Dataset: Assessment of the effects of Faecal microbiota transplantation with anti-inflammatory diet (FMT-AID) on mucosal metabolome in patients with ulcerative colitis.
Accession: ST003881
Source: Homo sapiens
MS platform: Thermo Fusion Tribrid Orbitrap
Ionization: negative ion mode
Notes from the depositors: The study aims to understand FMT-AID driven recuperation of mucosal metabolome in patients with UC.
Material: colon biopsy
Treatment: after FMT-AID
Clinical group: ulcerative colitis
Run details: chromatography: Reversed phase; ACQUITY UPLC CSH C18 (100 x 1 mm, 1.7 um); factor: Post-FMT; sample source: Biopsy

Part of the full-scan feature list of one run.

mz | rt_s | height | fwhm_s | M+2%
201.9323 | 19 | 1.1e4 | 23 | -
238.8705 | 20 | 1.1e4 | 21 | -
322.9046 | 22 | 1.3e4 | 17 | -
446.9066 | 22 | 1.2e4 | 10 | -
193.0353 | 22 | 1.1e4 | 17 | -
376.0866 | 22 | 1.1e4 | 21 | -
309.1023 | 22 | 1.0e4 | 19 | -
176.0563 | 24 | 1.1e4 | 17 | -
316.8877 | 24 | 1.0e4 | 14 | -
255.8223 | 25 | 1.9e5 | 28 | -
257.8194 | 25 | 1.8e5 | 28 | -
205.8397 | 25 | 1.6e5 | 30 | -
207.8368 | 25 | 1.5e5 | 30 | -
259.8164 | 25 | 5.7e4 | 26 | -
209.8338 | 25 | 4.6e4 | 26 | -
197.8079 | 25 | 4.0e4 | 26 | -
199.8049 | 25 | 2.0e4 | 23 | -
116.9308 | 25 | 1.4e4 | 23 | -
315.8337 | 27 | 4.9e4 | 28 | -
359.8715 | 27 | 1.2e4 | 16 | -
164.9273 | 29 | 2.0e5 | 7 | -
173.9263 | 29 | 1.9e5 | 7 | -
129.9363 | 29 | 1.5e5 | 7 | -
191.9463 | 29 | 1.3e5 | 7 | -
170.8332 | 29 | 8.8e4 | 5 | -
132.9234 | 29 | 6.8e4 | 9 | -
116.9210 | 29 | 6.8e4 | 7 | -
216.9373 | 29 | 6.5e4 | 10 | -
168.8362 | 29 | 5.8e4 | 5 | -
163.8973 | 29 | 5.3e4 | 5 | -
365.8849 | 29 | 4.9e4 | 7 | -
136.8917 | 29 | 2.5e4 | 5 | -
223.9023 | 29 | 1.5e4 | 24 | -
470.9053 | 31 | 2.0e5 | 5 | -
264.9278 | 31 | 2.0e5 | 7 | -
178.9778 | 31 | 1.8e5 | 9 | -
100.9336 | 31 | 1.5e5 | 9 | -
159.9812 | 31 | 1.4e5 | 7 | -
102.9887 | 31 | 1.3e5 | 7 | -
178.9490 | 31 | 1.1e5 | 7 | -
204.9668 | 31 | 9.5e4 | 7 | -
206.9728 | 31 | 9.1e4 | 10 | -
341.9474 | 31 | 7.4e4 | 11 | -
173.0069 | 33 | 8.8e4 | 7 | -
256.9770 | 33 | 3.7e4 | 7 | -
409.9350 | 33 | 3.6e4 | 11 | -
142.9962 | 34 | 1.8e5 | 9 | -
309.0799 | 38 | 2.4e5 | 5 | -
145.0982 | 38 | 1.9e5 | 9 | -
273.0709 | 41 | 1.5e5 | 7 | -
302.1016 | 41 | 1.4e5 | 7 | -
125.0044 | 41 | 1.4e5 | 8 | -
287.0864 | 41 | 1.3e5 | 11 | -
239.0169 | 41 | 1.2e5 | 7 | -
161.0448 | 41 | 1.1e5 | 8 | -
119.0339 | 41 | 8.9e4 | 10 | -
317.0398 | 43 | 2.4e5 | 7 | -
348.0599 | 43 | 2.4e5 | 7 | -
251.9895 | 43 | 2.1e5 | 12 | -
295.0013 | 43 | 2.0e5 | 7 | -
236.0155 | 43 | 1.9e5 | 7 | -
277.0505 | 43 | 1.6e5 | 7 | -
173.4679 | 43 | 1.5e5 | 8 | -
287.0499 | 43 | 1.3e5 | 7 | -
200.0354 | 43 | 8.7e4 | 5 | -
143.0350 | 43 | 6.9e4 | 10 | -
188.0228 | 45 | 2.2e5 | 10 | -
279.0391 | 45 | 2.1e5 | 8 | -
129.0208 | 45 | 1.7e5 | 7 | -
190.0191 | 45 | 1.3e5 | 7 | -
190.9984 | 45 | 1.3e5 | 8 | -
247.0229 | 45 | 1.3e5 | 7 | -
149.0298 | 45 | 1.1e5 | 7 | -
159.9391 | 45 | 1.1e5 | 14 | -
190.0020 | 45 | 1.1e5 | 8 | -
133.0271 | 45 | 1.0e5 | 8 | -
246.0319 | 45 | 9.5e4 | 7 | -
292.0320 | 45 | 9.2e4 | 8 | -
101.0051 | 45 | 8.8e4 | 10 | -
258.0759 | 45 | 8.1e4 | 12 | -
345.0980 | 46 | 2.3e5 | 7 | -
145.0316 | 46 | 2.1e5 | 8 | -
201.1358 | 46 | 1.8e5 | 5 | -
161.0242 | 46 | 1.5e5 | 8 | -
202.0249 | 46 | 1.3e5 | 8 | -
246.0793 | 46 | 9.4e4 | 10 | -
160.0277 | 46 | 9.0e4 | 8 | -
248.0442 | 48 | 2.3e5 | 7 | -
101.0244 | 48 | 2.2e5 | 21 | -
290.0999 | 48 | 2.2e5 | 8 | -
161.0262 | 48 | 2.1e5 | 8 | -
117.0000 | 48 | 1.9e5 | 8 | -
261.0733 | 48 | 1.8e5 | 8 | -
337.0565 | 48 | 1.8e5 | 7 | -
254.9872 | 48 | 1.5e5 | 7 | -
185.0568 | 48 | 1.1e5 | 7 | -
163.0056 | 48 | 1.1e5 | 10 | -
113.0244 | 48 | 9.6e4 | 14 | -
89.0051 | 48 | 9.2e4 | 8 | -
114.0560 | 48 | 8.5e4 | 7 | -
